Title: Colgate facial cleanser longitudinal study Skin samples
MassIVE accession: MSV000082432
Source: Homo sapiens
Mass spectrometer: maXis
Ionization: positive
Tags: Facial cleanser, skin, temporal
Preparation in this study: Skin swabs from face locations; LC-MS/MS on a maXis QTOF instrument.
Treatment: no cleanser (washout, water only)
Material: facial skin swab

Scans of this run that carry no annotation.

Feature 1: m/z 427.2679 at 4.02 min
mz,intensity
107.085,135
109.067,127
114.092,152
127.077,142
142.095,135
149.066,210
149.098,279
177.085,154
215.139,142
261.113,160
291.134,127
409.233,192
425.254,301
427.266,999

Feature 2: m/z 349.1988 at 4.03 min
mz,intensity
95.085,121
107.084,116
147.121,125
173.057,115
175.075,96
186.097,101
223.131,101
265.137,110
275.124,121
291.125,100
313.183,98
326.214,100
333.249,100
349.197,999

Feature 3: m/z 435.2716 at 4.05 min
mz,intensity
153.021,59
157.097,76
167.110,58
227.135,70
240.170,66
245.143,161
261.114,102
277.112,114
278.195,71
319.150,64
397.233,58
417.264,68
433.258,227
435.270,999

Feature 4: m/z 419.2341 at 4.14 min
mz,intensity
125.098,92
181.051,101
191.081,136
192.077,141
261.113,151
278.178,102
282.205,89
306.104,111
311.218,84
383.208,94
401.217,116
417.153,153
417.253,138
419.237,999

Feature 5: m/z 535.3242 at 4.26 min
mz,intensity
234.097,110
235.143,155
236.119,108
251.123,126
257.220,111
305.145,107
335.146,111
419.241,274
433.225,148
442.253,118
475.274,157
517.305,119
533.293,308
535.322,999

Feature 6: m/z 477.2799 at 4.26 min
mz,intensity
122.027,369
163.111,543
165.094,529
175.118,378
236.213,354
305.098,383
330.208,378
333.204,437
335.204,359
421.273,432
443.264,378
459.273,349
475.256,776
477.285,999

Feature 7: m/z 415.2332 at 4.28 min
mz,intensity
97.101,160
125.090,94
141.090,73
161.057,65
189.110,95
203.104,72
227.132,170
248.024,63
251.108,61
312.126,68
398.224,73
400.130,62
409.203,74
415.231,999

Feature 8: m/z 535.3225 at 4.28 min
mz,intensity
168.074,97
168.113,105
187.135,99
226.081,138
249.112,106
261.160,104
393.214,104
419.244,264
476.255,103
477.281,112
520.290,99
533.274,304
533.306,455
535.328,999

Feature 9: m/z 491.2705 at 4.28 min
mz,intensity
97.066,76
115.073,85
135.085,100
156.059,79
181.118,86
227.124,283
245.138,498
263.164,106
317.206,81
454.294,83
471.240,114
475.209,99
489.278,189
491.275,999

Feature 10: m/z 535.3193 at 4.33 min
mz,intensity
125.058,82
177.049,84
185.128,94
199.090,92
222.122,89
239.129,93
242.135,93
244.146,83
281.132,89
309.168,103
319.189,123
519.326,116
533.307,624
535.323,999

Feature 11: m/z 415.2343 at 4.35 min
mz,intensity
109.062,104
111.081,104
125.098,142
131.081,97
171.115,94
181.085,102
189.113,148
201.103,108
203.143,90
227.132,122
263.050,102
381.250,102
395.260,88
415.232,999

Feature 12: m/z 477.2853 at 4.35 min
mz,intensity
99.045,91
107.090,121
109.067,91
159.077,106
165.090,91
177.118,101
197.069,93
203.139,92
279.136,148
335.178,103
429.200,105
460.295,117
475.266,999
477.288,670

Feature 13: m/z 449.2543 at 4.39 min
mz,intensity
99.048,147
205.128,107
241.111,102
291.129,154
306.256,105
333.169,99
346.181,107
413.243,104
415.246,111
416.259,114
432.208,108
447.241,332
447.266,353
449.256,999

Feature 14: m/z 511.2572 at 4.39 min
mz,intensity
133.102,725
183.140,398
190.168,403
195.108,473
243.051,392
245.139,628
269.146,451
278.077,559
340.143,505
352.254,467
439.296,398
493.330,483
508.325,408
509.270,999

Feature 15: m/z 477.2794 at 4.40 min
mz,intensity
93.069,149
121.105,153
137.095,145
173.137,186
267.158,170
281.132,155
289.181,169
307.146,165
441.230,149
457.252,220
458.242,192
459.262,153
461.323,184
475.266,999

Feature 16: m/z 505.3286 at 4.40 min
mz,intensity
97.101,51
125.098,52
173.017,48
192.107,61
207.140,63
245.148,50
251.123,50
265.143,55
329.179,49
333.215,54
465.151,53
489.320,59
503.288,155
505.333,999

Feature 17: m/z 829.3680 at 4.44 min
mz,intensity
243.051,643
244.055,63
251.038,49
255.232,128
256.232,39
261.062,65
273.245,41
377.074,999
378.077,211
395.082,329
396.086,42
539.133,36
557.135,174
558.146,39

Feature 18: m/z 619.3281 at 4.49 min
mz,intensity
89.058,406
102.066,207
153.092,230
172.122,332
219.139,304
249.160,201
333.170,218
335.184,227
347.197,326
456.005,201
581.284,255
617.315,238
617.362,471
619.334,999

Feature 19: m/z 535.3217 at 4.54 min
mz,intensity
139.042,151
177.110,222
195.085,116
205.131,124
349.200,145
393.231,183
417.213,132
419.235,135
465.291,122
477.292,117
478.312,120
517.282,193
533.306,516
535.323,999

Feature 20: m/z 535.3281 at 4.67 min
mz,intensity
127.075,150
151.033,98
175.153,90
184.075,228
265.092,93
298.046,126
317.175,112
333.215,113
393.187,125
419.244,122
477.276,92
477.330,107
533.310,456
535.326,999

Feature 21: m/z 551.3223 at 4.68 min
mz,intensity
186.118,168
217.145,147
239.143,155
249.106,166
251.123,259
269.192,145
293.138,168
391.210,160
526.494,173
535.318,425
548.347,350
549.305,522
549.368,559
551.326,999

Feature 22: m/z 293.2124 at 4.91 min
mz,intensity
137.097,318
160.118,261
167.080,296
171.097,248
173.133,318
203.148,234
203.187,261
237.115,300
239.173,234
247.202,248
253.999,239
257.188,318
275.206,999
277.218,212

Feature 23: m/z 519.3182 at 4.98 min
mz,intensity
193.085,17
196.126,13
223.132,16
261.224,14
301.179,16
350.988,14
362.211,18
375.218,17
403.253,33
404.263,19
419.239,19
517.279,25
517.319,19
519.318,999

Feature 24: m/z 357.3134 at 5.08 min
mz,intensity
85.030,268
127.120,290
129.100,429
171.141,284
189.118,332
200.125,203
215.125,255
219.179,180
221.038,280
277.235,197
319.148,216
339.306,206
341.232,280
357.314,999

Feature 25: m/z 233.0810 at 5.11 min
mz,intensity
93.072,158
99.078,58
118.125,58
176.120,314
191.207,61
215.142,210
233.079,999

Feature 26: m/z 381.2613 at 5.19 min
mz,intensity
193.130,121
204.106,84
207.070,81
209.119,124
223.132,79
223.169,160
257.185,87
290.232,84
291.204,99
321.197,81
322.167,84
363.222,116
379.247,355
381.256,999

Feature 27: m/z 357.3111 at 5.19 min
mz,intensity
84.079,565
93.068,518
145.102,537
180.044,518
208.137,528
258.136,679
263.121,660
294.278,999
303.234,669
306.207,509
337.176,528
337.239,509
339.227,575
342.302,565

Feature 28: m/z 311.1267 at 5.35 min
mz,intensity
99.084,127
107.085,148
125.088,117
149.135,129
173.116,150
193.121,193
245.194,119
247.078,123
259.196,105
277.211,113
278.215,115
293.215,312
309.235,115
311.126,999

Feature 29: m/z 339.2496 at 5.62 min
mz,intensity
97.099,124
123.081,139
125.099,109
137.141,102
175.113,163
187.148,93
215.176,104
255.105,93
294.233,98
311.185,95
337.104,575
337.203,150
337.243,222
339.253,999

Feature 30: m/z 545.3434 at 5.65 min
mz,intensity
199.166,258
203.107,138
211.134,163
249.112,135
251.200,128
267.155,175
307.213,191
320.214,140
337.155,138
447.284,163
542.398,146
543.300,226
543.332,291
545.344,999

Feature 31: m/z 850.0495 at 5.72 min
mz,intensity
167.938,118
185.078,150
236.964,160
299.145,125
317.250,120
365.141,128
451.953,126
675.980,195
808.000,999
809.013,263
847.507,178
848.459,140
848.517,121
850.045,430

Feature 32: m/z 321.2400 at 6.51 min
mz,intensity
118.086,37
161.130,25
171.103,34
179.141,22
207.129,23
208.981,27
215.180,27
217.150,22
225.082,24
241.207,32
277.216,47
299.135,27
319.222,93
321.238,999

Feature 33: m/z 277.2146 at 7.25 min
mz,intensity
93.068,86
95.084,73
107.085,184
134.094,62
135.080,169
135.116,65
145.098,63
153.097,79
167.108,205
181.123,126
219.207,67
243.211,168
261.221,357
277.212,999

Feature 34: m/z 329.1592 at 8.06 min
mz,intensity
111.078,500
126.103,290
135.124,999
177.160,523
181.080,732
183.067,581
195.104,430
203.034,302
205.816,221
255.122,871
301.151,825
327.141,383
327.249,441
327.278,407

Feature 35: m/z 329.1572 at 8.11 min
mz,intensity
113.063,160
123.115,229
143.975,170
149.095,264
181.087,215
234.194,142
247.241,135
255.117,350
268.098,191
291.178,177
303.135,257
311.212,225
327.261,166
329.158,999

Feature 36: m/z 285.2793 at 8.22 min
mz,intensity
89.057,77
101.062,44
102.061,82
110.108,118
122.092,97
159.134,90
165.093,100
181.152,88
188.163,18
190.926,26
240.235,53
283.146,60
285.281,999

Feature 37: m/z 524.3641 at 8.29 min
mz,intensity
95.086,231
101.093,149
115.112,396
117.092,177
173.154,218
185.085,182
231.216,170
301.710,257
365.227,177
387.141,175
389.252,198
460.360,175
521.390,172
524.361,999

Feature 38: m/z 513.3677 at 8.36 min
mz,intensity
115.114,360
116.118,159
117.092,451
173.154,999
175.138,160
185.130,237
214.160,152
231.195,337
233.179,328
311.218,108
369.276,110
387.270,148
427.302,120
429.284,190

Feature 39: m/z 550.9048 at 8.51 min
mz,intensity
81.030,100
115.110,715
117.091,302
173.153,999
185.132,172
214.157,354
231.190,131
243.174,253
272.192,110
298.344,100
369.261,99
506.336,117
538.002,95
550.900,209

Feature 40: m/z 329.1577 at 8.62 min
mz,intensity
125.059,219
171.111,332
179.100,226
207.121,254
231.128,226
235.210,180
237.139,246
257.126,226
294.272,176
307.217,191
311.200,180
327.179,300
327.240,183
329.161,999

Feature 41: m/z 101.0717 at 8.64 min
mz,intensity
100.074,122
100.109,115
101.070,999

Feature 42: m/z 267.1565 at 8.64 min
mz,intensity
132.973,150
169.081,47
182.100,134
185.083,152
197.906,42
203.135,157
223.082,115
232.131,195
265.142,98
267.156,999

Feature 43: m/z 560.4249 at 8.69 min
mz,intensity
101.097,132
115.077,65
115.113,598
116.115,47
117.091,999
118.094,169
173.154,486
174.160,102
175.135,597
231.195,47
233.176,520
234.174,57
291.218,183
465.329,48

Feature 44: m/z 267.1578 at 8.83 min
mz,intensity
105.878,147
124.088,581
153.096,295
169.048,999
193.084,475
197.073,532
223.100,295
249.145,385
260.128,147
265.145,467

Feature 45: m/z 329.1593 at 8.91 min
mz,intensity
81.071,151
99.046,105
124.086,92
165.045,115
211.011,90
231.213,73
233.233,66
251.197,110
266.123,73
270.278,105
282.106,122
303.995,89
327.153,60
329.159,999

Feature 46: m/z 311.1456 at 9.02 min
mz,intensity
125.103,528
181.082,343
183.067,267
189.132,502
193.086,363
237.107,235
252.207,235
253.140,331
270.278,502
291.194,382
293.209,490
309.118,286
309.141,394
309.170,999

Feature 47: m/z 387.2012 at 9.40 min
mz,intensity
96.092,332
98.069,202
113.066,235
155.108,172
165.089,175
182.122,178
185.079,190
186.118,169
255.016,196
290.135,202
292.153,257
296.853,175
350.219,205
387.196,999

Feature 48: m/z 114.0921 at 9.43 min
mz,intensity
114.035,134
114.055,263
114.093,999

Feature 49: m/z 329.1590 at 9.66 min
mz,intensity
98.072,555
101.063,579
108.086,678
165.092,863
167.110,740
168.143,740
169.085,654
169.124,777
174.995,999
231.205,654
249.221,777
252.014,579
283.149,456
291.157,654

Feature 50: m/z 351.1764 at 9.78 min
mz,intensity
137.094,216
139.173,105
147.839,111
194.220,105
205.104,339
207.204,286
251.157,169
255.180,105
289.174,386
291.160,327
349.163,473
349.198,999
349.252,397
